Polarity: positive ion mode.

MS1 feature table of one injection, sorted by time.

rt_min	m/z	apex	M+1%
15.86	498.499	3.0e1	-
15.86	656.588	2.6e1	-
15.86	635.616	2.6e1	-
15.86	584.608	2.1e1	-
15.86	518.460	1.4e1	-
15.87	606.593	5.9e1	-
15.87	536.510	5.1e1	-
15.87	596.604	4.6e1	-
15.87	512.521	3.4e1	-
15.87	686.643	2.1e1	-
15.87	543.558	1.1e1	-
15.88	141.956	2.0e1	-
15.88	627.533	1.9e1	-
15.88	443.333	1.3e1	-
15.89	413.268	2.8e1	-
15.89	611.625	2.4e1	-
15.89	482.468	2.2e1	-
15.90	568.572	5.5e1	-
15.90	524.522	4.8e1	-
15.90	630.588	3.8e1	-
15.90	551.530	3.8e1	-
15.90	672.622	3.2e1	-
15.90	385.295	2.6e1	-
15.90	689.492	2.5e1	-
15.90	612.621	2.2e1	-
15.90	722.655	1.4e1	-
15.91	567.561	4.3e1	-
15.91	142.988	2.4e1	-
15.91	619.581	2.3e1	-
15.91	486.497	1.6e1	-
15.91	484.376	1.6e1	-
15.91	642.586	3.3e1	-
15.91	573.491	2.4e1	-
15.91	927.228	2.1e1	-
15.91	380.336	1.8e1	-
15.92	613.523	1.4e1	-
15.92	105.957	1.1e1	-
15.93	538.534	5.8e1	-
15.93	562.524	4.8e1	-
15.93	577.540	2.9e1	-
15.93	656.580	2.4e1	-
15.93	661.651	2.1e1	-
15.93	639.660	1.8e1	-
15.93	521.493	1.4e1	-
15.93	939.606	1.3e1	-
15.94	141.982	5.5e1	-
15.94	562.532	5.3e1	-
15.94	380.204	3.4e1	-
15.94	382.204	3.0e1	-
15.94	553.550	2.9e1	-
15.94	649.631	2.5e1	-
15.94	635.641	2.5e1	-
15.94	103.958	2.0e1	-
15.94	480.449	1.9e1	-
15.95	380.214	4.6e1	42
15.95	146.982	3.9e1	-
15.95	664.663	3.8e1	-
15.95	616.565	3.6e1	-
15.95	284.912	2.3e1	-
15.95	570.462	2.1e1	-
15.95	101.507	2.0e1	-
15.95	533.357	1.7e1	-
15.96	737.477	3.2e1	-
15.96	603.555	2.8e1	-
15.96	678.677	2.7e1	-
15.96	484.479	2.5e1	-
15.96	138.975	1.5e1	-
15.97	579.554	3.7e1	-
15.97	525.520	3.1e1	-
15.97	644.604	3.1e1	-
15.97	511.503	2.6e1	-
15.97	619.598	2.6e1	-
15.97	715.197	2.2e1	-
15.97	443.330	2.1e1	-
15.97	933.643	2.0e1	-
15.97	570.598	1.8e1	-
15.97	286.911	1.3e1	-
15.97	580.573	6.3e1	-
15.97	590.556	6.1e1	-
15.97	604.569	5.9e1	50
15.97	628.572	3.8e1	-
15.97	532.478	2.8e1	-
15.97	670.620	2.2e1	-
15.97	145.950	2.1e1	-
15.97	521.462	1.7e1	-
15.98	582.580	5.0e1	-
15.98	510.487	3.8e1	-
15.98	113.014	3.1e1	-
15.98	814.513	2.2e1	-
15.98	407.337	2.1e1	-
15.98	808.537	1.2e1	-
15.99	938.583	3.9e1	-
15.99	401.282	2.2e1	-
16.00	622.629	5.1e1	-
16.00	538.529	4.1e1	-
16.00	551.527	3.5e1	-
16.00	549.511	2.6e1	-
16.00	357.262	2.5e1	-
16.00	103.960	2.1e1	-
16.00	704.703	2.0e1	-
